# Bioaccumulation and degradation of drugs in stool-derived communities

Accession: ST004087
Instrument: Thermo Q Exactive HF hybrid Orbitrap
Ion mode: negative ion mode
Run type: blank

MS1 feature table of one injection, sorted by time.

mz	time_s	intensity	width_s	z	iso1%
205.0088	164	2.8e4	5	-	-
142.9954	164	2.5e4	1	-	-
373.8725	164	2.3e4	5	-	-
367.9066	164	1.3e5	15	-	-
132.8671	164	8.3e4	13	-	-
165.8939	164	3.2e4	5	-	-
289.0118	164	3.1e4	14	-	-
202.9058	164	2.8e4	5	-	-
198.9661	164	2.6e4	10	-	-
284.8411	164	2.4e4	5	-	-
315.0277	164	2.2e4	4	-	-
130.9567	164	2.1e4	5	-	-
143.9512	164	2.0e4	2	-	-
194.9238	164	1.1e5	7	-	-
262.9118	164	5.8e4	7	-	-
312.8362	164	4.2e4	5	-	-
357.8778	164	2.6e4	3	-	-
464.8787	164	2.3e4	5	-	-
219.9548	164	2.2e4	1	-	-
173.0924	164	2.2e4	3	-	-
190.8797	164	2.1e4	5	-	-
306.8234	164	2.0e4	3	-	-
218.8531	164	2.9e4	7	-	-
69.0053	164	2.6e4	25	-	-
287.0326	164	2.5e4	5	-	-
354.8285	164	2.5e4	4	-	-
126.8802	164	2.5e4	6	-	-
239.0147	164	2.4e4	3	-	-
185.9107	164	2.1e4	2	-	-
90.9979	164	2.0e4	2	-	-
325.8440	165	5.7e4	7	-	-
408.8233	165	4.9e4	6	-	-
275.9060	165	3.2e4	6	-	-
173.0813	165	3.1e4	15	-	-
197.8894	165	2.8e4	3	-	-
115.0028	165	2.7e4	3	-	-
94.9241	165	2.6e4	4	-	-
207.9308	165	2.4e4	6	-	-
129.0297	165	2.2e4	2	-	-
92.0245	165	2.1e4	3	-	-
232.9442	165	8.1e4	12	-	-
349.8672	165	6.3e4	12	-	-
280.9891	165	3.9e4	15	-	-
417.8544	165	3.6e4	6	-	-
174.8634	165	3.3e4	5	-	-
163.9281	165	2.6e4	4	-	-
128.8772	165	2.2e4	3	-	-
90.9876	165	6.5e4	5	-	-
264.8819	165	5.1e4	10	-	-
435.8940	165	4.4e4	6	-	-
330.8991	165	4.3e4	6	-	-
351.8678	165	3.7e4	5	-	-
144.9556	165	3.0e4	4	-	-
472.8341	165	2.9e4	5	-	-
90.9990	165	2.7e4	2	-	-
111.0077	165	2.7e4	2	-	-
164.0345	165	2.6e4	6	-	-
419.8551	165	2.4e4	4	-	-
169.0864	165	2.2e4	6	-	-
200.8508	165	2.0e4	3	-	-
180.8991	166	1.5e5	12	-	-
140.9853	166	1.1e5	6	-	-
121.9432	166	5.1e4	12	-	-
336.8586	166	3.4e4	3	-	-
224.9083	166	3.1e4	7	-	-
172.8673	166	2.9e4	6	-	-
187.8604	166	2.7e4	5	-	-
349.0129	166	2.5e4	4	-	-
188.9123	166	2.2e4	3	-	-
332.8694	166	5.1e4	7	-	-
325.8622	166	4.1e4	6	-	-
182.8961	166	4.1e4	11	-	-
388.8416	166	3.5e4	6	-	-
291.8960	166	2.8e4	5	-	-
318.0190	166	2.6e4	1	-	-
140.0345	166	2.2e4	4	-	-
410.8637	166	2.1e4	2	-	-
241.9135	166	2.1e4	7	-	-
368.9082	166	2.1e4	2	-	-
240.0762	166	8.2e4	2	-	-
170.8327	166	4.1e4	3	-	-
162.8385	166	3.6e4	8	-	-
168.8356	166	3.2e4	3	-	-
474.8342	166	3.2e4	5	-	-
172.8297	166	2.9e4	3	-	-
122.0320	166	2.7e4	11	-	-
310.9311	166	2.5e4	5	-	-
218.0803	167	1.6e5	2	-	-
101.9800	167	1.1e5	14	-	-
161.9130	167	6.7e4	21	-	-
175.9806	167	2.7e4	1	-	-
101.9405	167	2.7e4	7	-	-
103.9756	167	1.1e5	12	-	-
286.0681	167	6.1e4	1	-	-
342.9538	167	5.5e4	4	-	-
235.0709	167	4.0e4	1	-	-
208.9733	167	2.8e4	3	-	-
158.0453	167	2.1e4	6	-	-
379.0038	167	5.6e4	3	-	-
236.0911	168	2.2e5	2	-	-
311.0165	168	1.5e5	2	-	-
373.0727	168	1.4e5	2	-	-
317.0409	168	1.4e5	3	-	-
383.0280	168	1.4e5	2	-	-
315.9696	168	1.2e5	2	-	-
196.9498	168	1.0e5	3	-	-
252.9846	168	9.9e4	3	-	-
167.0092	168	9.8e4	2	-	-
295.0004	168	9.4e4	2	-	-
274.9666	168	9.0e4	2	-	-
281.0193	168	8.8e4	1	-	-
254.9844	168	8.1e4	3	-	-
293.9878	168	8.0e4	2	-	-
91.0041	168	6.8e4	8	-	-
319.0370	168	6.6e4	2	-	-
174.0348	168	6.6e4	2	-	-
205.0304	168	6.5e4	3	-	-
314.9597	168	5.9e4	2	-	-
208.9789	168	5.9e4	2	-	-
203.0416	168	5.6e4	2	-	-
108.0503	168	4.1e4	2	-	-
143.9513	168	3.4e4	4	-	-
127.0393	168	2.6e4	3	-	-
154.9730	168	2.4e4	5	-	-
128.9277	168	2.2e4	3	-	-
69.0058	168	2.1e4	4	-	-
104.0344	168	1.9e5	6	-	-
147.0292	168	1.6e5	3	-	-
75.0301	168	1.6e5	2	-	-
162.9888	168	1.6e5	2	-	-
280.0276	168	1.4e5	2	-	-
185.0063	168	1.1e5	3	-	-
90.9867	168	1.1e5	6	-	-
144.9783	168	9.4e4	2	-	-
231.8668	168	9.1e4	3	-	-
152.9997	168	8.6e4	3	-	-
73.0144	168	8.2e4	2	-	-
385.0291	168	7.9e4	2	-	-
276.0893	168	7.6e4	3	-	-
111.0075	168	6.3e4	3	-	-
131.0455	168	5.8e4	4	-	-
103.0028	168	5.0e4	4	-	-
235.0037	168	4.0e4	3	-	-
245.9877	168	3.6e4	2	-	-
203.9364	168	3.2e4	3	-	-
102.0552	168	2.7e4	2	-	-
311.0458	169	2.1e5	2	-	-
233.9299	169	1.7e5	3	-	-
248.9219	169	1.3e5	3	-	-
133.0134	169	1.2e5	3	-	-
313.0459	169	1.2e5	2	-	-
188.9411	169	1.1e5	3	-	-
186.9335	169	1.1e5	3	-	-
369.0777	169	8.4e4	2	-	-
390.8705	169	7.3e4	3	-	-
185.9468	169	7.1e4	4	-	-
310.0378	169	6.9e4	2	-	-
202.9969	169	6.2e4	3	-	-
80.9739	169	4.6e4	3	-	-
299.0160	169	4.5e4	2	-	-
159.0068	169	4.4e4	9	-	-
142.9434	169	3.9e4	4	-	-
297.9246	169	3.5e4	8	-	-
365.0243	169	3.4e4	3	-	-
115.0028	169	3.2e4	13	-	-
355.0203	169	2.9e4	8	-	-
152.9963	169	2.9e4	8	-	-
68.9843	169	2.8e4	21	-	-
74.0238	169	2.7e4	21	-	-
153.0299	169	2.6e4	5	-	-
383.0154	169	2.4e4	3	-	-
94.0289	169	2.1e4	7	-	-
263.0576	169	2.0e5	2	-	-
204.9998	169	1.8e5	2	-	-
285.0397	169	1.8e5	2	-	-
130.0471	169	1.7e5	2	-	-
118.9260	169	1.6e5	19	-	-
365.0826	169	1.6e5	2	-	-
207.0229	169	1.5e5	2	-	-
247.0415	169	1.3e5	2	-	-
318.0996	169	9.5e4	2	-	-
291.0059	169	9.3e4	3	-	-
170.9905	169	9.2e4	3	-	-
379.0335	169	9.1e4	2	-	-
112.9803	169	6.8e4	11	-	-
151.0765	169	5.5e4	2	-	-
261.0420	169	5.4e4	2	-	-
310.9646	169	4.8e4	2	-	-
100.0031	169	4.7e4	6	-	-
245.9708	169	4.3e4	3	-	-
323.0287	169	4.2e4	3	-	-
273.9424	169	3.5e4	2	-	-
231.0232	169	3.1e4	2	-	-
368.9488	169	2.7e4	2	-	-
119.0243	169	2.6e4	4	-	-
288.9827	170	2.1e5	2	-	-
353.0563	170	1.5e5	2	-	-
238.9606	170	1.2e5	2	-	-
250.9897	170	1.0e5	2	-	-
116.9519	170	9.4e4	4	-	-
